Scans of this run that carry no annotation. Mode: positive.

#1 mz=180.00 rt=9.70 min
No.,m/z,intensità
1,180.0804,64
2,180.0991,100

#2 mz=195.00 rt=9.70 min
No.,m/z,intensità
1,77.0352,11
2,77.0439,11
3,95.0491,51
4,105.0670,13
5,119.0847,14
6,121.0641,57
7,136.0457,30
8,152.0615,64
9,163.0766,100
10,167.0764,84

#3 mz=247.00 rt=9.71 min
No.,m/z,intensità
1,246.8952,17
2,247.0840,100
3,247.1239,23
4,247.1300,11
5,247.1603,43
6,247.2102,6

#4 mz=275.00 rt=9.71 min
No.,m/z,intensità
1,121.9764,100

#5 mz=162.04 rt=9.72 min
No.,m/z,intensità
1,70.0660,11
2,73.0285,100
3,116.0715,57
4,119.0501,7

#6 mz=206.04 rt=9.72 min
No.,m/z,intensità
1,55.9339,100

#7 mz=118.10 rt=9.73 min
No.,m/z,intensità
1,55.9336,31
2,58.0652,82
3,59.0728,22
4,59.9322,5
5,71.9292,27
6,72.9370,100
7,76.9316,7
8,89.9391,21

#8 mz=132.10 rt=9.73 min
No.,m/z,intensità
1,55.9344,15
2,61.9303,7
3,62.9296,30
4,71.9303,40
5,72.9367,87
6,73.9348,51
7,89.9385,24
8,90.9040,100
9,90.9388,34
10,103.9541,6
11,113.9566,44

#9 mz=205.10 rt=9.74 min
No.,m/z,intensità
1,145.9083,100

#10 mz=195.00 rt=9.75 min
No.,m/z,intensità
1,58.9414,19
2,91.0525,12
3,135.0433,15
4,139.0729,7
5,163.0781,100
6,167.0800,16
7,177.0911,17

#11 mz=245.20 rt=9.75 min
No.,m/z,intensità
1,226.9136,100

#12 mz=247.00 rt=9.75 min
No.,m/z,intensità
1,124.0886,56
2,172.8649,100

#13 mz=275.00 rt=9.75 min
No.,m/z,intensità
1,243.8196,100

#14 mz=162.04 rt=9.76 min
No.,m/z,intensità
1,70.0660,5
2,73.0271,100
3,116.0709,36

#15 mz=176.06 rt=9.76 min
No.,m/z,intensità
1,55.9341,100

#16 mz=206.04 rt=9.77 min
No.,m/z,intensità
1,73.0251,100

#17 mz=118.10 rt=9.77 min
No.,m/z,intensità
1,55.9332,25
2,58.0648,100
3,59.0723,23
4,71.9294,44
5,72.9361,97
6,89.9392,25

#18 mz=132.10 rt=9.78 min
No.,m/z,intensità
1,55.9338,21
2,56.9336,4
3,62.9289,14
4,62.9330,16
5,71.9276,30
6,72.9286,21
7,72.9363,60
8,73.0293,7
9,73.9367,57
10,89.9356,4
11,89.9422,20
12,90.9023,100
13,90.9386,22
14,90.9502,4
15,101.9393,7
16,103.9566,4
17,113.9529,30

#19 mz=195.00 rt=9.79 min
No.,m/z,intensità
1,77.0392,15
2,78.0433,29
3,105.0345,45
4,105.0750,23
5,121.0662,12
6,167.0746,100

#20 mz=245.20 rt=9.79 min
No.,m/z,intensità
1,245.0958,100
2,245.1036,67
3,245.1396,13

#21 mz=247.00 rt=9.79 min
No.,m/z,intensità
1,73.0269,39
2,113.9631,98
3,124.0807,26
4,131.0818,53
5,210.8773,100

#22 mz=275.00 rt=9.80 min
No.,m/z,intensità
1,170.8645,22
2,215.8121,49
3,229.0867,100

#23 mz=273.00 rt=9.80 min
No.,m/z,intensità
1,273.1050,52
2,273.1644,100

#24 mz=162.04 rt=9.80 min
No.,m/z,intensità
1,58.9458,5
2,70.0642,13
3,73.0282,100
4,116.0699,36
5,144.0641,25

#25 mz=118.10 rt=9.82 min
No.,m/z,intensità
1,55.9346,30
2,56.9429,6
3,58.0653,100
4,59.0724,17
5,71.9299,33
6,72.9363,88
7,89.9396,18

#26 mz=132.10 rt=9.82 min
No.,m/z,intensità
1,55.9343,28
2,62.9283,23
3,62.9784,11
4,71.9298,20
5,72.9364,90
6,73.9370,48
7,89.9406,32
8,90.9032,100
9,90.9335,11
10,90.9426,8
11,103.9556,12
12,113.9629,7

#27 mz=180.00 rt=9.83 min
No.,m/z,intensità
1,73.0307,100

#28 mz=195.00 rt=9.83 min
No.,m/z,intensità
1,109.1000,17
2,121.0259,18
3,135.0451,12
4,136.0443,31
5,159.1183,13
6,163.0786,100
7,167.0748,14

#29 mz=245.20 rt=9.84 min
No.,m/z,intensità
1,245.0772,50
2,245.0954,57
3,245.1139,100
4,245.1365,57
5,245.1851,57

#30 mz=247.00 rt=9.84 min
No.,m/z,intensità
1,55.9308,26
2,200.8599,100

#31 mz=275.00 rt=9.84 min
No.,m/z,intensità
1,275.1114,96
2,275.1328,13
3,275.1643,100

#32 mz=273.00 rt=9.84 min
No.,m/z,intensità
1,189.9590,100

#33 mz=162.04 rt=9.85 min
No.,m/z,intensità
1,57.9306,9
2,70.0672,17
3,72.9368,7
4,73.0276,100
5,97.9669,6
6,116.0752,34
7,131.0761,7

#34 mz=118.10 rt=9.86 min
No.,m/z,intensità
1,55.9338,34
2,58.0647,83
3,59.0729,24
4,71.9276,32
5,72.9369,100
6,76.9271,5
7,89.9411,24

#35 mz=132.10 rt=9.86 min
No.,m/z,intensità
1,55.9318,18
2,62.9279,16
3,71.9281,25
4,72.9345,100
5,73.9361,60
6,89.9380,34
7,90.9030,90
8,90.9406,12
9,103.9531,11
10,113.9607,28

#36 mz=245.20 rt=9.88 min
No.,m/z,intensità
1,245.0963,87
2,245.1123,40
3,245.1206,40
4,245.1293,100

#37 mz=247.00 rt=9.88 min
No.,m/z,intensità
1,124.0814,100

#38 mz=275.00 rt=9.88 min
No.,m/z,intensità
1,57.0686,13
2,157.0504,77
3,171.8779,46
4,201.0849,100
5,247.0793,42
6,257.1840,28

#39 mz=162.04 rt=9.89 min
No.,m/z,intensità
1,57.9381,5
2,70.0691,13
3,73.0294,100
4,116.0720,23
5,130.0648,5

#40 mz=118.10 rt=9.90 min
No.,m/z,intensità
1,55.9347,27
2,58.0652,76
3,59.0727,27
4,59.9287,5
5,71.9286,45
6,72.9363,100
7,76.9314,6
8,89.9382,33

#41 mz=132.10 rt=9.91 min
No.,m/z,intensità
1,55.9358,23
2,56.9360,6
3,62.9290,54
4,62.9800,8
5,62.9890,4
6,71.9295,27
7,72.9352,79
8,73.9373,61
9,89.9416,6
10,90.9031,100
11,90.9363,22
12,103.9575,12
13,113.9502,17
14,113.9668,8

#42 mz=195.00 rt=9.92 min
No.,m/z,intensità
1,76.9522,27
2,77.0343,36
3,93.0657,10
4,108.0542,100
5,121.0289,11
6,121.0638,78
7,123.0827,34
8,136.0488,71
9,137.1032,59
10,163.0779,66

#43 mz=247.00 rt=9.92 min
No.,m/z,intensità
1,124.0807,100
2,210.8660,87

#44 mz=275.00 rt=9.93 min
No.,m/z,intensità
1,111.0086,9
2,113.0332,14
3,157.0533,93
4,201.0763,100
5,247.0817,14
6,247.0972,41

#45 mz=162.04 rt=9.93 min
No.,m/z,intensità
1,57.9335,8
2,70.0640,27
3,73.0276,100
4,99.9687,10
5,116.0675,36
6,133.0609,11

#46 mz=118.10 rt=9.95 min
No.,m/z,intensità
1,55.9339,30
2,58.0649,100
3,59.0732,18
4,59.9317,5
5,71.9292,36
6,72.9361,86
7,76.9288,4
8,76.9335,5
9,89.9390,29
10,100.9420,4

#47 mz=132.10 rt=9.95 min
No.,m/z,intensità
1,55.9332,18
2,56.9344,13
3,62.9282,40
4,71.9296,40
5,72.9283,29
6,72.9368,59
7,73.9382,53
8,89.9378,51
9,90.9041,100
10,90.9391,43
11,103.9601,18
12,113.9616,28

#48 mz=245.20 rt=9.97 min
No.,m/z,intensità
1,174.0593,100

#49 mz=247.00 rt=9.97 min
No.,m/z,intensità
1,124.0910,28
2,163.0928,16
3,172.8647,100
4,202.9718,36
5,229.0503,77

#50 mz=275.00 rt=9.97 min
No.,m/z,intensità
1,157.0531,100
2,201.0708,19
3,201.0858,38
4,247.0850,84

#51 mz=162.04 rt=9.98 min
No.,m/z,intensità
1,70.0646,12
2,73.0283,100
3,116.0717,34
4,144.0685,13
5,146.0951,5

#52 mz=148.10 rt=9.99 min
No.,m/z,intensità
1,132.0776,100

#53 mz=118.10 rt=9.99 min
No.,m/z,intensità
1,55.9338,35
2,56.9450,6
3,58.0655,83
4,59.0731,27
5,59.9300,7
6,71.9293,51
7,72.9368,100
8,76.9332,4
9,89.9407,30
10,100.9420,4

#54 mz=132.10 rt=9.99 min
No.,m/z,intensità
1,55.9344,14
2,62.9283,37
3,71.9291,36
4,72.9355,98
5,73.9370,64
6,89.9389,19
7,90.9034,100
8,90.9411,32
9,102.9564,14
10,113.9529,10
11,114.9651,10

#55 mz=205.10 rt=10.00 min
No.,m/z,intensità
1,130.9219,100

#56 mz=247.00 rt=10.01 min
No.,m/z,intensità
1,247.0926,100
2,247.1104,24
3,247.1330,88
4,247.1652,61
5,247.1817,32

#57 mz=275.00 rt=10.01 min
No.,m/z,intensità
1,133.9228,7
2,172.8593,7
3,200.8547,8
4,201.0818,100
5,247.0949,27

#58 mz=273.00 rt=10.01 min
No.,m/z,intensità
1,273.0852,71
2,273.1649,100
3,273.1789,43

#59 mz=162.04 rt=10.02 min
No.,m/z,intensità
1,70.0643,10
2,73.0277,100
3,99.9631,7
4,103.0520,7
5,116.0709,33

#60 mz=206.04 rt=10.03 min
No.,m/z,intensità
1,146.8855,100

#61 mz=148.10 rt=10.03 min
No.,m/z,intensità
1,148.0853,66
2,148.1143,100

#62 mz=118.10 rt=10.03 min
No.,m/z,intensità
1,55.9335,35
2,56.9426,10
3,58.0646,100
4,59.0727,28
5,59.9308,5
6,71.9292,39
7,72.9370,94
8,76.9330,6
9,89.9380,23

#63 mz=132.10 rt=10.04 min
No.,m/z,intensità
1,55.9349,21
2,56.9328,12
3,62.9284,33
4,71.9292,35
5,72.9346,100
6,73.9386,33
7,88.9558,7
8,89.9301,5
9,89.9408,24
10,90.9033,72
11,90.9416,59

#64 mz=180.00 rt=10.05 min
No.,m/z,intensità
1,120.9485,100
2,120.9527,50

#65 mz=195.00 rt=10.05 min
No.,m/z,intensità
1,77.0392,40
2,79.0536,45
3,95.0508,10
4,107.0507,21
5,121.0269,100
6,121.0663,11
7,132.9056,35
8,135.1091,82
9,163.0800,52
10,177.1281,13

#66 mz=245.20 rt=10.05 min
No.,m/z,intensità
1,55.9366,100

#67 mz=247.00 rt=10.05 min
No.,m/z,intensità
1,124.0911,100
2,200.9710,76

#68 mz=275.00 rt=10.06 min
No.,m/z,intensità
1,111.0095,33
2,113.0278,33
3,201.0707,100
4,243.1263,24

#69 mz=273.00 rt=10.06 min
No.,m/z,intensità
1,51.9408,100
2,185.0602,94

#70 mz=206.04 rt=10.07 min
No.,m/z,intensità
1,146.8908,100

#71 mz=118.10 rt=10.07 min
No.,m/z,intensità
1,55.9344,33
2,58.0642,81
3,59.0730,17
4,71.9284,33
5,72.9370,100
6,76.9317,7
7,89.9391,13

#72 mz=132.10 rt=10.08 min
No.,m/z,intensità
1,55.9343,31
2,62.9269,34
3,62.9868,5
4,71.9293,28
5,72.9290,29
6,72.9367,48
7,73.9381,67
8,89.9382,21
9,90.9020,100
10,90.9407,20
11,103.9555,21
12,113.9593,30

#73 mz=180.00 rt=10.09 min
No.,m/z,intensità
1,138.9644,100

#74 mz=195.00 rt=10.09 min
No.,m/z,intensità
1,77.0415,79
2,85.0668,14
3,89.0614,43
4,107.0864,16
5,121.0263,50
6,135.1180,17
7,136.0417,18
8,163.0779,86
9,177.0856,100
10,177.1241,60

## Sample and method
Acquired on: ABI Sciex 5600 TripleTOF
Preparation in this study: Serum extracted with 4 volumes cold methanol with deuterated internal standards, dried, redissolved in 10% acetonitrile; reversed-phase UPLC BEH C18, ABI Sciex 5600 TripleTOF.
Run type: standard
Run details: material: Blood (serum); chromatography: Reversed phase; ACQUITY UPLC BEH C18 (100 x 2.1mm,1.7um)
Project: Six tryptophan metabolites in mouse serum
